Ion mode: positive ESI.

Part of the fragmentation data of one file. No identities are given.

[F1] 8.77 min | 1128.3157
strong (>30%): 299.062 355.070 429.089 1128.316
medium (5-30%): 149.045 221.084 225.043 239.095 281.051 285.010 295.103 359.028 503.108

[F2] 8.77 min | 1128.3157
strong (>30%): 355.070 429.089 1128.316
medium (5-30%): 149.045 221.085 225.043 239.095 281.051 285.010 295.103 299.062 359.029 503.107

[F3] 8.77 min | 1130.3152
strong (>30%): 1128.315 1130.315

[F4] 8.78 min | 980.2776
strong (>30%): 299.062 429.088 980.277
medium (5-30%): 108.921 149.045 167.056 221.084 225.043 239.095 281.051 285.010 295.103 344.977 355.070 359.028 415.037 503.107
weak (<5%): 114.074 190.071 227.022 283.029 300.063 313.113 322.078 324.986 341.018 342.996 356.072 360.028 369.121 382.043 400.982 418.994 430.090 504.109 963.251

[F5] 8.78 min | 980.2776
strong (>30%): 299.062 429.089 980.277
medium (5-30%): 108.921 149.045 167.055 221.085 225.043 239.095 281.051 285.010 295.103 355.070 359.029 415.036 503.107
weak (<5%): 114.073 190.072 283.031 300.062 322.078 324.985 341.018 344.976 356.069 360.029 369.122 373.081 400.984 418.993 430.090 504.108 963.247

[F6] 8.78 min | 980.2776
strong (>30%): 299.062 355.070 429.089 980.277
medium (5-30%): 149.045 167.056 221.084 225.043 239.095 281.051 285.010 295.103 359.028 415.037 503.107
weak (<5%): 108.921 114.073 190.072 283.029 300.061 322.077 324.986 341.018 342.997 344.976 356.069 369.123 400.984 418.995 430.088 504.107 963.250

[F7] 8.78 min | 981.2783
strong (>30%): 981.279
medium (5-30%): 109.032 149.045 167.056 221.085 225.043 239.095 281.051 285.010 299.062 300.063 355.070 356.071 359.028 360.030 429.088 430.089 503.108 504.108
weak (<5%): 295.104 415.037

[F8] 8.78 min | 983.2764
strong (>30%): 980.278 981.279 983.277

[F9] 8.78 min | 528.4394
strong (>30%): 528.439

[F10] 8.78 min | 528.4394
strong (>30%): 528.439
medium (5-30%): 96.044

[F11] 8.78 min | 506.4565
strong (>30%): 506.457

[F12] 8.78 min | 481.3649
strong (>30%): 481.365
